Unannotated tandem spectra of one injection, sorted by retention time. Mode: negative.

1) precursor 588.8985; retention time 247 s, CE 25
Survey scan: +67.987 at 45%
111.9899 313
112.9840 999
153.0659 423
248.9596 470
267.8257 348
549.4449 343

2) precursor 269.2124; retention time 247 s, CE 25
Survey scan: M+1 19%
268.7376 142
269.1538 213
269.1835 167
269.2119 999

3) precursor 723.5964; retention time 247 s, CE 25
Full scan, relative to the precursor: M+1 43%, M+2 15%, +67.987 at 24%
86.7617 53
97.4767 106
181.5157 49
185.2936 49
283.2643 999
411.7693 50
723.5930 170

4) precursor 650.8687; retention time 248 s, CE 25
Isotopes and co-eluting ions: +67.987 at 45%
160.0273 220
168.1246 232
174.9552 716
242.9430 999
314.7734 223
340.3635 223
581.1204 556

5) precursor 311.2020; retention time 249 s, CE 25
77.0892 50
146.9602 135
149.0964 88
165.0234 51
174.9554 999
262.9996 60
311.1988 619

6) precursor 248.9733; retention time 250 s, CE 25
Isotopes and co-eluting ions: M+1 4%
112.9844 13
248.9732 999

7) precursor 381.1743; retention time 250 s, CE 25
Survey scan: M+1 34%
99.9242 118
103.1252 29
115.9193 68
116.9273 320
176.8639 41
244.8977 35
369.1727 62
381.1740 999

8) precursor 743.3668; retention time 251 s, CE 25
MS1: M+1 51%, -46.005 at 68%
159.0836 999
198.1637 160
240.1183 209
355.0637 167
406.7195 155
514.3904 178
651.9585 185
667.5544 194

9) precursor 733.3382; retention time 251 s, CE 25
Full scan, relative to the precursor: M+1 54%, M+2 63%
305.3384 374
522.8005 375
580.8622 819
580.9482 999

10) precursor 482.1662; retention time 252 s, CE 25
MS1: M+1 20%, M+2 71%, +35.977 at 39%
125.8716 257
157.8618 215
334.8967 139
409.1366 999

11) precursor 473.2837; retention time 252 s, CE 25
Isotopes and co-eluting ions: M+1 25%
288.0223 128
318.3701 139
327.1032 110
365.0672 120
473.2826 999

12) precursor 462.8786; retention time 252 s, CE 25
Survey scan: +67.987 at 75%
86.9867 694
190.9281 999
199.1676 743
220.0073 764
222.0963 816
280.1086 784

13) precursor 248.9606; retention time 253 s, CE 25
112.9843 999

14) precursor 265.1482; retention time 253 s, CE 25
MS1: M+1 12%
171.8228 91
203.2411 89
219.8450 168
265.1476 999

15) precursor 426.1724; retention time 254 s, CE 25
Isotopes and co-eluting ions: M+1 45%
93.1728 457
97.4784 999
104.1550 468
172.6488 398

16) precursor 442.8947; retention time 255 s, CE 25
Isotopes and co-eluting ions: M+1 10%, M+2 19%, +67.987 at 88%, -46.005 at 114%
81.5924 383
83.7843 357
87.2835 378
97.4782 706
102.9552 999
128.0984 322
142.2926 351
246.6367 360
311.6747 448

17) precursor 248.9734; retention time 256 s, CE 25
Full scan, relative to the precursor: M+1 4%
112.9843 10
248.9731 999

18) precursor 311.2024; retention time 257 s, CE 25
94.0543 50
140.9798 55
146.9599 71
149.0970 55
174.9552 999
217.9452 52
242.7443 51
259.0943 53
311.1992 503

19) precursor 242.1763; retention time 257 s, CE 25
118.8515 127
146.9601 320
174.9557 999
242.1756 980

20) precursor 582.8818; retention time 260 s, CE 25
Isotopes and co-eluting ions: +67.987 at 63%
91.3225 259
97.4766 401
107.8629 225
144.2360 205
174.9553 999
242.9433 738

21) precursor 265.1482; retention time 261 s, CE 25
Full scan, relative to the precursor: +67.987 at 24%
89.3755 100
89.6890 117
97.4792 161
97.7880 115
98.6684 98
104.7792 116
176.6958 118
219.8452 214
241.5219 131
265.1478 999

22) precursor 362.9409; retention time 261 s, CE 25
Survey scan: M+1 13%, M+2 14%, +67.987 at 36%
76.5153 288
81.1554 245
97.4756 301
97.4812 397
158.9769 999
171.3264 260
219.3611 282
226.9650 291

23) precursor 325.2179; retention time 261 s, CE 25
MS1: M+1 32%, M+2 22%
109.8005 133
229.6485 159
298.3746 152
325.2170 999

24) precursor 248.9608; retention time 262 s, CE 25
112.9843 999

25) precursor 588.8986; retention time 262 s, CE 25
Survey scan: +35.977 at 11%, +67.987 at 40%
112.9842 999
130.0764 308
164.9207 313
248.9604 667
343.9898 345
559.3221 343

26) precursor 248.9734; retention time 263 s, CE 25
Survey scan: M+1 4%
112.9842 8
248.9731 999

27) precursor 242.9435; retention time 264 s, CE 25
146.9602 343
174.9554 999
225.1494 98

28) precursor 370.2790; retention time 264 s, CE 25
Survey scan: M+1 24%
80.4753 420
97.4770 999
137.0201 430
264.0202 419

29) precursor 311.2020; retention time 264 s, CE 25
129.8665 62
132.8644 70
146.9600 67
149.0963 113
174.9554 999
253.7822 58
311.1983 500

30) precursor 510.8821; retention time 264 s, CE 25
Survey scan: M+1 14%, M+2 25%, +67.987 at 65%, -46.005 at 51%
102.9552 999
139.9961 433
208.0260 400
237.0113 439

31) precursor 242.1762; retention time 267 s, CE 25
146.9606 230
174.9556 779
227.9905 122
242.1755 999

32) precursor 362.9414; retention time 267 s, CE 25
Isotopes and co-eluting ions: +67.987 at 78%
97.4786 341
158.9774 999
249.1827 215
282.6282 212

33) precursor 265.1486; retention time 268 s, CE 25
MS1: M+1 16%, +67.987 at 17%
101.1216 103
172.9626 111
219.8454 209
236.0259 108
265.1484 999

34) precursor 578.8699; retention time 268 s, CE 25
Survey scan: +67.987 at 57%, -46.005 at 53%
99.8471 734
102.9548 872
121.3672 665
182.3556 670
238.9321 999

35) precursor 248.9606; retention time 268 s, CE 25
112.9842 999

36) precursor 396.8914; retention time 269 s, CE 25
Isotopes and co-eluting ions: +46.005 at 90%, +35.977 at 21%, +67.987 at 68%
96.0312 346
96.9844 341
122.9913 367
146.9228 875
192.9291 999
236.1473 419
315.6832 352
383.3305 355

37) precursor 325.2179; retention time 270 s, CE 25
76.3239 148
97.4767 225
117.5753 138
162.7536 156
279.8558 149
282.3065 163
325.2176 999

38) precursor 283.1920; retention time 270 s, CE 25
129.1669 347
283.1934 999

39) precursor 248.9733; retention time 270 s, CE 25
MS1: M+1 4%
112.9843 9
248.9731 999

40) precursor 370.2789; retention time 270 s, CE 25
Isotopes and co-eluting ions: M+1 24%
150.5395 999
230.8803 949
239.5085 988
253.6065 889

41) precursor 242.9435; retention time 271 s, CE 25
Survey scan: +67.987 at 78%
146.9603 246
174.9553 999
225.1491 78

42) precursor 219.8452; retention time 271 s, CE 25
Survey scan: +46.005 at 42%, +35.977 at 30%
86.0617 55
86.0797 51
129.8654 62
160.8411 113
219.8451 999

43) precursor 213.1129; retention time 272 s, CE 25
132.8663 458
138.8560 305
169.1222 383
180.8586 644
197.9919 339
213.1126 999

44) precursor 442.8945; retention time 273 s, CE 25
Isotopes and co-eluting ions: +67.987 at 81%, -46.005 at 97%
81.2125 413
97.4781 859
97.8211 446
102.9551 999
120.3762 465
132.5468 503
316.9061 457

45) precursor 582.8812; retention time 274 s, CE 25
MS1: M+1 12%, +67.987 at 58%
174.9554 999
231.8184 173
242.9437 626
270.2733 171
304.9346 176
305.9482 190

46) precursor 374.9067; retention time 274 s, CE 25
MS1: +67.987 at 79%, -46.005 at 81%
83.1575 217
97.4785 306
102.9551 999
204.7022 229
270.6700 254
300.2270 214

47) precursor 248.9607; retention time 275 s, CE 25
112.9844 999

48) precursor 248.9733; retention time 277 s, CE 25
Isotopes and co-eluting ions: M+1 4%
112.9843 12
248.9731 999

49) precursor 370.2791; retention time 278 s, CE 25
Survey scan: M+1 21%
84.7190 557
97.4793 999
111.0447 581
119.0376 569
139.8130 631
153.7416 599
193.3347 685
272.3963 623
282.8168 654
325.6321 650

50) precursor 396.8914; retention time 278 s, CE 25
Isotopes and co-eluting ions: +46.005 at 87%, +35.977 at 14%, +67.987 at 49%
90.9319 411
140.0266 330
146.9226 715
192.9285 999
299.1643 251
299.3157 260
372.9734 251

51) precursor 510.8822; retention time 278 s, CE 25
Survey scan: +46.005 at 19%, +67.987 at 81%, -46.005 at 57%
97.4757 457
102.9548 999
151.4925 380
159.4074 392
175.4393 410
215.8469 416
329.1453 377

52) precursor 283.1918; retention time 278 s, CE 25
137.9897 460
259.8110 420
283.1931 999

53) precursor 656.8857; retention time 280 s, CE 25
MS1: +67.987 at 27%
112.9840 702
248.9603 408
270.2443 243
324.1620 305
518.8436 280
581.1466 999

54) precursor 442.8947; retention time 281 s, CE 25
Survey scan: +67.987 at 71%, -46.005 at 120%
97.4795 265
102.9551 999
135.2395 253
393.0332 232
427.0214 261

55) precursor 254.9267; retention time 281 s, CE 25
78.9571 138
186.9396 999

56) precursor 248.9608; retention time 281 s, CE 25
112.9844 999

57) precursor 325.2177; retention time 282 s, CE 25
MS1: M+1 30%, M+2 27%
139.8957 133
185.0986 129
199.0181 107
325.2174 999

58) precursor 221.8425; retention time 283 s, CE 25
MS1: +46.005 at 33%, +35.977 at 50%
97.4760 88
123.9004 83
221.8425 999

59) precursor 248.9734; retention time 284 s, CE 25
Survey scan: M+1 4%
112.9843 9
248.9731 999

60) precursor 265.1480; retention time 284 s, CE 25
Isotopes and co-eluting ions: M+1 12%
76.0871 110
148.0509 108
219.8460 146
265.1468 999

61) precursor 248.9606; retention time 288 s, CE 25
112.9843 999

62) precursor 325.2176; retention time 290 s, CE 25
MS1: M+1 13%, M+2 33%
82.0623 121
104.0903 123
130.0015 137
325.2161 999

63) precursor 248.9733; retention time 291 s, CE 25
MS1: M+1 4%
112.9843 10
248.9731 999

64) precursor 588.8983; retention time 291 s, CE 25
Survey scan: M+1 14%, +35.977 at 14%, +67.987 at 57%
90.1115 298
97.4802 999
109.3530 242
112.9843 273
248.9607 484

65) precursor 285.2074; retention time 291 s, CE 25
76.9113 285
97.4807 524
128.8112 300
169.3824 319
170.1103 298
191.5528 326
197.3477 358
285.2074 999

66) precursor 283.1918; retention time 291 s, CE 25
162.1075 215
190.9286 214
283.1918 999

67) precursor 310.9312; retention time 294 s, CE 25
83.1167 60
85.0402 67
144.1295 61
146.9610 86
171.0997 67
174.9552 999

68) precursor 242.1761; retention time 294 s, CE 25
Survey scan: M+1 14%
82.0396 104
82.9515 102
128.1380 141
146.9598 267
162.1967 118
174.9553 999
198.0897 112
225.1490 143
242.1745 647

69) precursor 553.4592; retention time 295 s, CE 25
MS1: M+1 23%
76.6634 471
97.4775 999
112.1436 466
162.1463 456
475.0926 491

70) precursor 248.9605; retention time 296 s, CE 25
112.9843 999

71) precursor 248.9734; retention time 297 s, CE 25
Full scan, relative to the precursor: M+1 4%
112.9844 10
248.9731 999

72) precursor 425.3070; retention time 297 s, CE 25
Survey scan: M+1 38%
111.0558 97
164.0846 103
241.2634 108
368.2350 999

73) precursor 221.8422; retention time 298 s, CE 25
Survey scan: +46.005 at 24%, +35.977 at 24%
85.9566 86
161.8927 124
221.8421 999

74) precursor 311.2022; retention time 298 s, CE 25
77.5504 55
93.4910 51
97.4762 125
97.6656 49
99.3881 46
115.5965 48
121.3651 57
146.9601 64
157.3495 53
174.9552 999

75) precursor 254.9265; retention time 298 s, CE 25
78.9569 144
154.8531 121
186.9403 999

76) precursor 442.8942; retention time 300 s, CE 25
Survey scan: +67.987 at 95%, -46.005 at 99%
97.4801 999
102.9552 990
113.2536 350
253.3758 353
293.6036 376

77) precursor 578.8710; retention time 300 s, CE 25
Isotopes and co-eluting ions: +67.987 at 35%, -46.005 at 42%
102.9553 999
291.3037 745
465.4769 838
498.0269 870

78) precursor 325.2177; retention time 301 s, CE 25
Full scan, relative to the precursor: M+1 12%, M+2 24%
92.3905 103
118.4013 111
230.4261 132
267.5750 115
279.8561 127
325.2177 999

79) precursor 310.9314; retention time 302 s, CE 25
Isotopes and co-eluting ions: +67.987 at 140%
97.4769 130
135.3436 46
149.0961 65
174.9553 999
192.4643 44

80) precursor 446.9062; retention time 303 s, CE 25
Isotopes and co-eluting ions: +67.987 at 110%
80.7549 153
97.4751 217
97.4814 192
102.7164 139
174.9555 999
184.4901 115
190.5740 137
197.5941 137
242.9430 188

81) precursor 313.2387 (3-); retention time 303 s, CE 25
75.0067 767
103.5427 198
103.8861 298
108.1541 191
114.9347 286
161.3577 179
168.1369 181
173.2650 189
209.4214 193
244.8958 408
248.9750 240
313.2390 999
541.4244 233
579.0059 219

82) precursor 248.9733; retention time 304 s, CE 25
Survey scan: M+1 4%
112.9842 11
248.9731 999

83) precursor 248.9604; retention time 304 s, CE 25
112.9843 999

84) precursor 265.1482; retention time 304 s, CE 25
90.9844 81
93.9023 86
96.9582 96
219.8472 114
265.1481 999

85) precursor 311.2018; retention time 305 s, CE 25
81.0963 70
146.9605 96
149.0961 110
174.9552 999
311.1975 564

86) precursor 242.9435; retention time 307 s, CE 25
146.9603 265
161.0099 48
174.9553 999
225.1489 80

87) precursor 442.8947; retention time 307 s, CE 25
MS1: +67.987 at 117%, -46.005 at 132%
95.8842 253
102.9551 999
132.1498 292
399.4202 340

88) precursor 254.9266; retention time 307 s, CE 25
111.1037 108
161.9990 111
186.9404 999
238.9908 107

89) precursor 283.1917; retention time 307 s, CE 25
145.8105 332
283.1914 999

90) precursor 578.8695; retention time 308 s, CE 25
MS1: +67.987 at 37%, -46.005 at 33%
102.9551 999
144.0271 903
185.9675 762
248.0939 742

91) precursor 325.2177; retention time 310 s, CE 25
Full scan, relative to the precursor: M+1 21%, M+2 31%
75.2447 98
77.2943 108
78.3836 104
85.4117 109
97.4776 194
248.2782 130
266.0710 116
325.2173 999

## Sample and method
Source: Homo sapiens
Acquired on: Thermo Q Exactive Orbitrap
Run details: blank injection
This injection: strain: RCC4; method: negative ion mode; genotype: control shRNA (shNC); medium: DMEM with 10% fetal bovine serum; extract: methanol-chloroform lipid extraction; material: renal cancer cells
Study: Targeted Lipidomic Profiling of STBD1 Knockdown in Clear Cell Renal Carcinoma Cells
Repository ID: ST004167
